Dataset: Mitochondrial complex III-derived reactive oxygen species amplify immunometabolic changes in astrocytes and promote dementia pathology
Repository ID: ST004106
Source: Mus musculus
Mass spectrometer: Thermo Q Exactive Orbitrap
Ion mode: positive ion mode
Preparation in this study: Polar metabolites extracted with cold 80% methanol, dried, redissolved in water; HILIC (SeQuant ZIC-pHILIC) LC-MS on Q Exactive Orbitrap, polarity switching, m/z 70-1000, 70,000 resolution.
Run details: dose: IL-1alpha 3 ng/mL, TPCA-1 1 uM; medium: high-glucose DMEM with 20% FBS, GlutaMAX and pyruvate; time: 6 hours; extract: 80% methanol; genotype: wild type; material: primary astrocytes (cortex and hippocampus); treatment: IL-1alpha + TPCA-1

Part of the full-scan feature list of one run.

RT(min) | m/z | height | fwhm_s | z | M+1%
0.33 | 83.060 | 2.8e6 | 5 | - | -
0.49 | 81.045 | 1.3e6 | 5 | - | -
0.63 | 83.060 | 2.8e6 | 22 | - | -
0.83 | 81.045 | 1.3e6 | 7 | - | -
0.88 | 81.045 | 1.4e6 | 15 | - | -
0.99 | 83.060 | 2.6e6 | 7 | - | -
1.11 | 83.060 | 2.8e6 | 18 | - | -
1.38 | 83.060 | 2.7e6 | 12 | - | -
1.59 | 83.060 | 2.7e6 | 9 | - | -
1.63 | 95.060 | 5.1e5 | 119 | - | -
1.70 | 81.045 | 1.4e6 | 10 | - | -
1.70 | 553.389 | 1.2e6 | 8 | 1 | 36
1.72 | 83.060 | 5.9e6 | 21 | - | -
1.72 | 589.460 | 3.2e6 | 11 | 1 | 33
1.72 | 680.479 | 1.1e6 | 10 | 1 | 56
1.72 | 114.091 | 8.4e5 | 8 | - | -
1.72 | 564.428 | 7.0e5 | 10 | 1 | 42
1.72 | 934.638 | 5.6e5 | 9 | 1 | 51
1.72 | 721.505 | 5.6e5 | 9 | 1 | 47
1.74 | 531.407 | 1.9e7 | 10 | 1 | 34
1.74 | 149.023 | 1.0e6 | 11 | 1 | 9
1.74 | 663.452 | 8.5e5 | 10 | 1 | 50
1.74 | 190.050 | 7.2e5 | 11 | 1 | 19
1.76 | 391.283 | 9.3e6 | 11 | 1 | 27
1.76 | 830.567 | 7.3e5 | 13 | 1 | 51
1.76 | 776.555 | 5.2e5 | 16 | 1 | 58
1.78 | 808.583 | 1.6e7 | 13 | 1 | 51
1.78 | 782.567 | 1.5e7 | 13 | 1 | 47
1.78 | 810.598 | 1.1e7 | 12 | 1 | 46
1.78 | 758.568 | 5.8e6 | 13 | 1 | 47
1.78 | 806.567 | 5.8e6 | 12 | 1 | 48
1.78 | 834.598 | 3.1e6 | 12 | 1 | 56
1.78 | 780.552 | 2.8e6 | 12 | 1 | 50
1.78 | 836.613 | 2.7e6 | 13 | 1 | 53
1.78 | 832.583 | 2.1e6 | 12 | 1 | 47
1.78 | 794.603 | 1.3e6 | 14 | 1 | 59
1.78 | 766.573 | 1.1e6 | 14 | 1 | 45
1.78 | 792.588 | 9.5e5 | 13 | 1 | 52
1.78 | 756.552 | 9.4e5 | 13 | 1 | 51
1.78 | 796.582 | 9.1e5 | 13 | 1 | 49
1.78 | 764.521 | 9.0e5 | 14 | 1 | 48
1.78 | 752.556 | 8.2e5 | 15 | - | -
1.78 | 804.551 | 8.1e5 | 14 | 1 | 56
1.78 | 754.536 | 7.2e5 | 15 | 1 | 50
1.78 | 774.542 | 7.2e5 | 14 | 1 | 52
1.78 | 858.598 | 6.8e5 | 12 | 1 | 51
1.78 | 89.841 | 6.7e5 | 12 | - | -
1.78 | 856.583 | 5.5e5 | 11 | 1 | 51
1.80 | 760.583 | 2.1e7 | 14 | 1 | 48
1.80 | 732.552 | 1.1e7 | 14 | 1 | 43
1.80 | 786.599 | 4.7e6 | 13 | 1 | 48
1.80 | 730.537 | 2.2e6 | 13 | 1 | 47
1.80 | 788.613 | 2.0e6 | 15 | 1 | 54
1.80 | 768.551 | 1.8e6 | 15 | 1 | 54
1.80 | 750.541 | 1.7e6 | 14 | 1 | 46
1.80 | 766.536 | 1.5e6 | 13 | 1 | 49
1.80 | 794.566 | 1.1e6 | 14 | 1 | 49
1.80 | 790.535 | 9.9e5 | 13 | 1 | 54
1.80 | 792.551 | 9.8e5 | 13 | 1 | 64
1.80 | 724.526 | 9.7e5 | 14 | 1 | 42
1.80 | 84.508 | 9.5e5 | 7 | - | -
1.80 | 768.588 | 7.6e5 | 13 | 1 | 46
1.80 | 720.552 | 6.8e5 | 15 | - | -
1.80 | 748.526 | 6.6e5 | 13 | 1 | 47
1.80 | 86.951 | 6.4e5 | 11 | - | -
1.80 | 740.521 | 6.3e5 | 14 | 1 | 42
1.80 | 774.598 | 6.1e5 | 14 | 1 | 44
1.80 | 836.545 | 5.8e5 | 15 | 1 | 47
1.80 | 772.583 | 5.0e5 | 14 | 1 | 50
1.82 | 734.567 | 5.6e6 | 15 | 1 | 43
1.82 | 706.537 | 2.3e6 | 15 | 1 | 46
1.82 | 746.567 | 1.3e6 | 14 | 1 | 51
1.82 | 704.521 | 9.6e5 | 14 | 1 | 46
1.82 | 718.537 | 6.9e5 | 15 | 1 | 53
1.84 | 74.096 | 7.0e5 | 26 | - | -
1.84 | 744.552 | 5.4e5 | 14 | 1 | 42
1.84 | 904.589 | 5.1e5 | 17 | 1 | 50
1.86 | 432.237 | 5.4e5 | 17 | 1 | 23
1.88 | 838.558 | 4.9e5 | 17 | - | -
1.90 | 701.558 | 9.0e5 | 17 | 1 | 44
1.90 | 731.605 | 8.0e5 | 18 | 1 | 45
1.92 | 703.573 | 3.2e6 | 18 | 1 | 41
1.92 | 341.195 | 1.0e6 | 17 | 1 | 18
1.92 | 267.122 | 6.1e5 | 17 | 1 | 13
1.94 | 414.284 | 2.3e6 | 18 | 1 | 25
1.94 | 397.258 | 7.4e5 | 18 | - | -
2.00 | 83.060 | 5.7e6 | 17 | - | -
2.02 | 309.227 | 5.2e5 | 13 | 1 | 17
2.10 | 426.357 | 2.1e6 | 23 | - | -
2.10 | 251.185 | 4.9e5 | 13 | 1 | 14
2.10 | 508.376 | 4.8e5 | 24 | - | -
2.14 | 564.358 | 4.7e5 | 16 | - | -
2.16 | 427.360 | 6.5e5 | 22 | - | -
2.16 | 545.342 | 4.9e5 | 22 | - | -
2.18 | 546.354 | 7.9e5 | 22 | 1 | 34
2.18 | 520.338 | 7.2e5 | 21 | 1 | 28
2.18 | 332.330 | 5.9e5 | 27 | 1 | 23
2.20 | 524.370 | 5.6e6 | 24 | 1 | 29
2.20 | 400.341 | 2.2e6 | 23 | 1 | 25
2.22 | 522.355 | 5.0e6 | 23 | 1 | 29
2.22 | 544.338 | 1.7e6 | 22 | - | -
2.22 | 398.326 | 1.2e6 | 21 | 1 | 27
2.22 | 480.344 | 6.7e5 | 23 | 1 | 28
2.22 | 476.306 | 6.6e5 | 13 | 1 | 21
2.22 | 510.355 | 4.9e5 | 23 | 1 | 30
2.24 | 432.279 | 5.9e5 | 12 | 1 | 21
2.28 | 496.339 | 1.1e7 | 23 | 1 | 27
2.28 | 518.321 | 7.9e5 | 22 | 1 | 29
2.30 | 494.323 | 1.4e6 | 21 | 1 | 27
2.32 | 372.310 | 6.8e5 | 19 | 1 | 27
2.32 | 482.323 | 5.5e5 | 22 | 1 | 29
2.34 | 502.292 | 5.5e5 | 24 | 1 | 30
2.38 | 300.289 | 5.8e5 | 26 | - | -
2.42 | 83.060 | 5.6e6 | 23 | - | -
2.42 | 468.308 | 6.1e5 | 21 | - | -
2.64 | 114.091 | 1.6e6 | 105 | 1 | 6
2.66 | 195.122 | 9.8e5 | 10 | 1 | 9
2.70 | 83.060 | 4.7e6 | 10 | - | -
2.92 | 244.190 | 8.9e5 | 7 | 1 | 14
2.92 | 151.096 | 8.4e5 | 5 | 1 | 7
2.92 | 226.180 | 5.6e5 | 7 | 1 | 13
2.99 | 83.060 | 4.0e6 | 5 | - | -
3.01 | 79.021 | 8.5e5 | 4 | - | -
3.10 | 81.017 | 1.9e6 | 4 | - | -
3.18 | 79.021 | 9.6e7 | 5 | - | -
3.18 | 118.086 | 4.3e6 | 83 | - | -
3.24 | 79.021 | 1.3e8 | 13 | 1 | 2
3.24 | 157.035 | 1.7e6 | 18 | 1 | 5
3.27 | 80.020 | 1.1e6 | 13 | - | -
3.29 | 120.048 | 6.9e6 | 24 | 1 | 5
3.33 | 79.021 | 1.3e8 | 15 | - | -
3.35 | 81.017 | 6.8e6 | 12 | - | -
3.37 | 124.087 | 6.3e5 | 15 | - | -
3.42 | 123.055 | 2.6e7 | 19 | 1 | 7
3.59 | 79.021 | 4.6e7 | 13 | - | -
3.72 | 83.060 | 2.9e6 | 7 | - | -
4.01 | 79.021 | 1.0e7 | 13 | - | -
4.09 | 83.060 | 4.1e6 | 5 | - | -
4.12 | 170.081 | 1.0e7 | 9 | - | -
4.12 | 152.070 | 7.5e5 | 7 | - | -
4.14 | 81.045 | 1.5e6 | 11 | - | -
4.16 | 83.060 | 4.1e6 | 18 | - | -
4.16 | 95.060 | 5.4e5 | 193 | - | -
4.18 | 170.081 | 1.1e7 | 12 | 1 | 9
4.18 | 152.070 | 9.4e5 | 7 | 1 | 10
4.40 | 79.021 | 4.8e6 | 5 | - | -
4.42 | 83.060 | 4.1e6 | 6 | - | -
4.44 | 124.087 | 8.3e5 | 207 | - | -
4.46 | 355.063 | 2.0e6 | 19 | 1 | 21
4.46 | 81.045 | 1.4e6 | 13 | - | -
4.51 | 79.021 | 4.5e6 | 13 | - | -
4.53 | 83.060 | 3.9e6 | 13 | - | -
4.55 | 246.169 | 2.4e6 | 25 | 1 | 13
4.64 | 247.166 | 7.4e5 | 181 | 1 | 12
4.68 | 83.060 | 3.6e6 | 9 | - | -
4.75 | 123.055 | 9.1e5 | 71 | - | -
4.79 | 130.159 | 4.0e6 | 24 | 1 | 0
4.86 | 79.021 | 3.2e6 | 27 | - | -
4.88 | 98.071 | 4.8e5 | 116 | 1 | 5
5.19 | 232.154 | 4.0e6 | 16 | 1 | 12
5.21 | 83.060 | 3.8e6 | 27 | - | -
5.33 | 81.045 | 1.3e6 | 31 | - | -
5.39 | 134.117 | 5.4e5 | 15 | 1 | 6
5.50 | 200.103 | 4.9e5 | 15 | 1 | 9
5.68 | 210.133 | 5.9e5 | 16 | 1 | 9
5.75 | 114.066 | 3.9e7 | 14 | 1 | 0
5.75 | 227.125 | 3.7e6 | 12 | 1 | 8
5.75 | 136.048 | 1.9e6 | 16 | 1 | 5
5.75 | 115.069 | 1.8e6 | 13 | 1 | 2
5.75 | 172.119 | 1.6e6 | 18 | 1 | 6
5.75 | 115.063 | 4.8e5 | 14 | 1 | 5
5.86 | 81.045 | 1.3e6 | 65 | - | -
5.90 | 146.117 | 1.6e6 | 20 | 1 | 7
5.97 | 218.138 | 8.8e6 | 14 | 1 | 11
5.97 | 167.048 | 7.4e5 | 57 | - | -
5.99 | 83.060 | 4.2e6 | 20 | - | -
6.03 | 158.117 | 5.5e6 | 14 | 1 | 9
6.03 | 216.170 | 7.1e5 | 13 | 1 | 10
6.08 | 206.027 | 5.2e5 | 80 | - | -
6.19 | 189.073 | 2.6e6 | 16 | 1 | 7
6.19 | 229.154 | 5.3e5 | 14 | 1 | 12
6.34 | 137.046 | 4.8e6 | 16 | 1 | 6
6.36 | 159.027 | 1.8e6 | 14 | 1 | 5
6.40 | 184.056 | 9.2e5 | 21 | - | -
6.43 | 203.062 | 7.3e5 | 11 | 1 | 11
6.43 | 225.033 | 4.7e5 | 16 | 1 | 12
6.45 | 225.083 | 6.1e5 | 18 | 1 | 11
6.56 | 83.060 | 4.3e6 | 17 | - | -
6.58 | 165.051 | 6.4e6 | 96 | - | -
6.58 | 144.102 | 1.6e6 | 14 | 1 | 8
6.58 | 121.084 | 6.8e5 | 5 | - | -
6.60 | 123.055 | 7.2e5 | 56 | - | -
6.62 | 262.164 | 9.8e5 | 15 | 1 | 14
6.66 | 118.065 | 1.1e6 | 6 | 1 | 11
6.68 | 289.102 | 1.3e6 | 16 | 1 | 21
6.68 | 166.093 | 7.9e5 | 15 | - | -
6.70 | 83.060 | 5.0e6 | 11 | - | -
6.72 | 166.086 | 1.3e8 | 15 | 1 | 10
6.72 | 120.081 | 3.3e7 | 13 | 1 | 9
6.72 | 207.112 | 2.1e6 | 12 | 1 | 14
6.72 | 118.065 | 1.3e6 | 9 | 1 | 10
6.72 | 518.213 | 1.0e6 | 11 | 1 | 44
6.72 | 144.080 | 8.6e5 | 12 | 1 | 11
6.72 | 190.086 | 7.6e5 | 13 | 1 | 12
6.72 | 103.054 | 6.7e5 | 11 | 1 | 10
6.72 | 394.160 | 5.0e5 | 12 | 1 | 29
6.72 | 413.155 | 4.9e5 | 12 | 1 | 30
6.74 | 210.050 | 9.7e5 | 17 | 1 | 10
6.74 | 149.059 | 5.6e5 | 7 | 1 | 12
6.74 | 167.083 | 4.9e5 | 13 | 1 | 8
6.76 | 166.092 | 5.4e5 | 12 | 1 | 14
6.78 | 133.105 | 1.1e6 | 5 | - | -
6.78 | 166.080 | 5.2e5 | 7 | - | -
6.80 | 86.096 | 2.1e6 | 5 | - | -
6.84 | 86.096 | 6.5e6 | 6 | - | -
6.84 | 123.055 | 7.5e5 | 24 | - | -
6.86 | 114.091 | 9.0e5 | 75 | - | -
6.86 | 144.982 | 6.0e5 | 6 | - | -
6.93 | 204.123 | 4.7e7 | 16 | 1 | 10
6.93 | 106.086 | 1.4e6 | 11 | 1 | 4
6.93 | 81.045 | 1.3e6 | 7 | - | -
6.93 | 132.096 | 1.0e6 | 13 | - | -
6.95 | 95.060 | 4.9e5 | 127 | - | -
6.97 | 132.102 | 1.6e8 | 15 | 1 | 0
6.97 | 133.105 | 1.2e7 | 15 | 1 | 3
6.97 | 173.128 | 2.8e6 | 13 | 1 | 11
6.97 | 255.118 | 2.5e6 | 37 | - | -
6.97 | 416.259 | 1.1e6 | 10 | 1 | 33
6.97 | 326.192 | 6.6e5 | 11 | 1 | 25
6.99 | 86.096 | 1.4e7 | 5 | - | -
6.99 | 345.186 | 1.2e6 | 11 | 1 | 22
6.99 | 114.091 | 8.9e5 | 11 | - | -
6.99 | 176.065 | 5.0e5 | 15 | - | -
7.03 | 132.097 | 1.1e6 | 7 | - | -
7.03 | 130.086 | 8.5e5 | 17 | 1 | 8
7.03 | 134.027 | 5.7e5 | 13 | - | -
7.05 | 86.096 | 1.3e7 | 12 | - | -
7.07 | 83.060 | 4.3e6 | 21 | - | -
7.09 | 118.082 | 6.0e5 | 13 | - | -
7.13 | 118.086 | 9.2e7 | 15 | 1 | 0
7.13 | 176.139 | 1.0e7 | 15 | 1 | 8
7.13 | 119.089 | 5.2e6 | 13 | 1 | 3
7.13 | 242.099 | 3.0e6 | 15 | - | -
7.13 | 140.068 | 1.5e6 | 11 | 1 | 7
7.17 | 220.117 | 9.2e6 | 13 | 1 | 9
7.17 | 123.055 | 7.4e5 | 70 | - | -
7.17 | 118.082 | 5.3e5 | 16 | - | -
7.19 | 137.045 | 1.0e6 | 18 | - | -
7.19 | 120.081 | 8.1e5 | 18 | - | -
7.21 | 291.069 | 9.4e5 | 15 | 1 | 11
7.21 | 315.165 | 8.5e5 | 9 | 1 | 14
7.29 | 198.087 | 7.9e6 | 11 | 1 | 9
7.29 | 248.149 | 1.6e6 | 15 | 1 | 12
7.29 | 132.096 | 1.1e6 | 11 | - | -
7.29 | 133.099 | 5.3e5 | 13 | - | -
7.29 | 144.982 | 5.2e5 | 18 | - | -
7.31 | 416.259 | 1.0e6 | 11 | 1 | 33
7.31 | 345.186 | 9.6e5 | 13 | 1 | 24
7.31 | 114.091 | 9.2e5 | 16 | - | -
7.31 | 132.108 | 5.6e5 | 13 | 1 | 8
7.31 | 326.192 | 5.4e5 | 13 | 1 | 23
7.31 | 438.242 | 5.3e5 | 13 | 1 | 29
7.33 | 86.096 | 1.5e7 | 13 | 1 | 6
7.33 | 132.106 | 1.2e6 | 10 | 1 | 4
7.35 | 83.060 | 3.8e6 | 14 | - | -
7.35 | 132.097 | 9.8e5 | 10 | - | -
7.39 | 277.100 | 7.3e5 | 42 | 1 | 17
7.41 | 162.076 | 1.2e6 | 12 | 1 | 7
7.43 | 171.076 | 6.1e5 | 14 | 1 | 7
7.45 | 146.081 | 4.8e5 | 11 | 1 | 6
7.47 | 205.055 | 8.2e5 | 13 | 1 | 9
7.52 | 150.058 | 4.9e5 | 4 | - | -
7.64 | 83.060 | 4.3e6 | 13 | - | -
7.64 | 81.045 | 1.3e6 | 111 | - | -
7.71 | 205.097 | 1.4e7 | 16 | 1 | 12
7.71 | 188.070 | 6.6e6 | 15 | 1 | 12
7.73 | 204.134 | 1.5e6 | 16 | 1 | 9
7.75 | 150.058 | 3.4e7 | 13 | 1 | 0
7.75 | 133.032 | 4.7e6 | 13 | 1 | 6
7.75 | 151.061 | 1.9e6 | 13 | 1 | 2
7.75 | 104.053 | 1.1e6 | 13 | 1 | 5
7.77 | 83.060 | 4.2e6 | 15 | - | -
7.77 | 232.048 | 1.1e6 | 15 | 1 | 10
7.77 | 141.066 | 6.0e5 | 13 | 1 | 6
7.77 | 254.030 | 4.9e5 | 19 | - | -
7.94 | 83.060 | 3.6e6 | 26 | - | -
8.00 | 104.070 | 9.3e5 | 25 | - | -
8.00 | 236.037 | 8.3e5 | 17 | 1 | 12
8.00 | 203.139 | 5.6e5 | 14 | 1 | 10
8.04 | 148.097 | 5.8e5 | 16 | 1 | 7
8.06 | 136.062 | 4.9e5 | 54 | - | -
8.08 | 207.078 | 5.0e5 | 213 | - | -
8.17 | 72.081 | 1.6e6 | 5 | - | -
8.23 | 263.085 | 9.3e5 | 20 | 1 | 14
8.23 | 123.055 | 7.4e5 | 5 | - | -
8.29 | 118.086 | 7.6e7 | 15 | 1 | 0
8.29 | 119.089 | 4.6e6 | 15 | 1 | 2
8.29 | 72.081 | 3.7e6 | 14 | 1 | 5
8.29 | 241.103 | 2.1e6 | 15 | 1 | 11
8.29 | 317.155 | 6.2e5 | 12 | 1 | 19
8.31 | 159.113 | 7.9e5 | 14 | 1 | 8
8.33 | 170.092 | 4.6e6 | 16 | 1 | 9
8.35 | 124.087 | 6.2e5 | 6 | 1 | 7
8.37 | 116.070 | 3.4e7 | 14 | 1 | 0
8.37 | 83.060 | 3.4e6 | 16 | - | -
8.37 | 117.074 | 2.0e6 | 14 | 1 | 4
8.41 | 239.087 | 5.7e5 | 14 | 1 | 11
8.43 | 104.107 | 2.4e6 | 4 | - | -
8.46 | 79.021 | 7.0e5 | 106 | - | -
8.50 | 206.077 | 4.9e6 | 231 | - | -
8.50 | 208.075 | 7.4e5 | 229 | - | -
8.50 | 183.061 | 6.2e5 | 246 | - | -
8.54 | 165.051 | 1.3e7 | 157 | 1 | 11
8.54 | 225.071 | 1.5e6 | 116 | - | -
8.54 | 229.154 | 5.7e5 | 15 | 1 | 11
8.54 | 124.024 | 5.6e5 | 168 | 1 | 5
8.54 | 144.982 | 5.0e5 | 15 | 1 | 6
8.65 | 206.027 | 6.5e5 | 28 | - | -
8.71 | 104.107 | 2.6e7 | 14 | - | -
8.73 | 83.060 | 3.3e6 | 6 | - | -
8.77 | 160.133 | 2.9e6 | 11 | 1 | 8
8.79 | 162.112 | 2.7e7 | 11 | 1 | 7
8.79 | 189.087 | 5.8e5 | 11 | 1 | 8
8.81 | 146.117 | 3.4e6 | 10 | 1 | 7
8.83 | 114.091 | 8.5e5 | 143 | - | -
8.85 | 265.111 | 4.5e6 | 29 | 1 | 12
8.85 | 104.102 | 6.8e5 | 12 | - | -
8.89 | 122.071 | 5.9e5 | 9 | - | -
8.89 | 166.054 | 4.7e5 | 150 | 1 | 6
8.91 | 104.107 | 1.6e8 | 12 | 1 | 6
8.91 | 83.060 | 3.7e6 | 22 | - | -
8.91 | 136.075 | 3.5e6 | 17 | 1 | 9
8.91 | 165.054 | 3.4e6 | 16 | 1 | 9
8.91 | 263.060 | 2.8e6 | 23 | - | -
8.91 | 384.113 | 8.4e5 | 17 | 1 | 27
8.91 | 123.044 | 8.4e5 | 18 | 1 | 9
8.91 | 305.097 | 7.1e5 | 20 | 1 | 22
8.91 | 243.183 | 6.4e5 | 7 | 1 | 11
8.91 | 105.104 | 5.7e5 | 11 | - | -
8.91 | 565.187 | 4.9e5 | 13 | 1 | 36
8.94 | 182.081 | 3.2e7 | 18 | 1 | 10
8.94 | 119.049 | 4.9e5 | 17 | - | -
9.00 | 105.110 | 5.6e6 | 5 | - | -
9.02 | 199.001 | 1.7e6 | 10 | 1 | 7
9.02 | 196.003 | 4.9e5 | 13 | 1 | 8
9.04 | 83.060 | 3.6e6 | 15 | - | -
9.04 | 139.050 | 6.4e5 | 6 | - | -
9.06 | 81.045 | 1.1e6 | 42 | - | -
9.06 | 122.081 | 8.2e5 | 18 | 1 | 4
9.14 | 199.001 | 2.2e6 | 5 | 1 | 5
9.14 | 196.004 | 8.0e5 | 5 | - | -
9.16 | 175.119 | 5.7e5 | 5 | - | -
9.21 | 170.092 | 3.4e6 | 14 | 1 | 8
9.27 | 175.107 | 1.6e6 | 13 | 1 | 7
9.29 | 119.089 | 5.2e5 | 40 | 1 | 7
9.34 | 265.076 | 8.4e5 | 22 | 1 | 15
9.38 | 205.068 | 2.1e6 | 27 | 1 | 7
9.45 | 130.086 | 1.3e6 | 16 | 1 | 7
9.53 | 106.086 | 7.5e5 | 18 | 1 | 4
9.55 | 104.070 | 2.3e6 | 31 | 1 | 4
9.62 | 83.060 | 2.8e6 | 6 | - | -
9.62 | 148.097 | 5.0e5 | 16 | - | -
9.66 | 263.061 | 2.3e6 | 18 | 1 | 14
9.66 | 203.052 | 1.9e6 | 7 | 1 | 6
9.66 | 234.077 | 1.7e6 | 12 | 1 | 8
9.66 | 229.118 | 1.6e6 | 20 | 1 | 11
9.66 | 391.101 | 1.1e6 | 7 | 1 | 14
9.66 | 263.072 | 4.9e5 | 10 | 1 | 9
9.68 | 105.042 | 9.7e5 | 13 | 1 | 5
9.68 | 244.079 | 8.6e5 | 9 | 1 | 13
9.74 | 230.575 | 1.3e6 | 11 | 2 | 29
9.76 | 83.060 | 5.4e6 | 11 | - | -
9.76 | 81.045 | 1.0e6 | 9 | - | -
9.76 | 89.107 | 6.2e5 | 36 | - | -
9.76 | 408.630 | 4.8e5 | 8 | 2 | 32
9.78 | 280.091 | 1.0e8 | 9 | 1 | 9
9.78 | 397.645 | 1.9e7 | 8 | 2 | 41
9.78 | 269.094 | 7.3e6 | 18 | 2 | 25
9.78 | 270.092 | 9.1e5 | 18 | 2 | 30
9.80 | 258.109 | 4.1e8 | 14 | 1 | 9
9.80 | 526.196 | 4.0e7 | 12 | 2 | 51
9.80 | 537.194 | 2.6e7 | 6 | 1 | 17
9.80 | 654.747 | 8.3e6 | 11 | 2 | 58
9.80 | 296.065 | 7.8e6 | 9 | 1 | 10
9.80 | 553.168 | 1.2e6 | 6 | 1 | 18
9.80 | 221.018 | 1.2e6 | 8 | - | -
9.80 | 340.100 | 9.2e5 | 14 | 1 | 18
9.80 | 184.073 | 7.9e5 | 15 | - | -
9.80 | 124.999 | 7.2e5 | 13 | - | -
9.80 | 537.697 | 6.8e5 | 11 | - | -
9.80 | 336.087 | 5.8e5 | 8 | - | -
9.82 | 794.296 | 3.2e6 | 11 | 1 | 23
9.82 | 783.299 | 8.7e5 | 11 | 1 | 40
9.82 | 316.162 | 8.2e5 | 11 | 1 | 8
9.82 | 284.106 | 5.1e5 | 11 | - | -
9.86 | 83.060 | 6.0e6 | 6 | - | -
9.88 | 133.073 | 1.5e6 | 7 | - | -
9.88 | 120.065 | 1.4e6 | 4 | - | -
9.88 | 90.055 | 1.4e6 | 6 | - | -
9.90 | 515.212 | 1.3e7 | 11 | 1 | 18
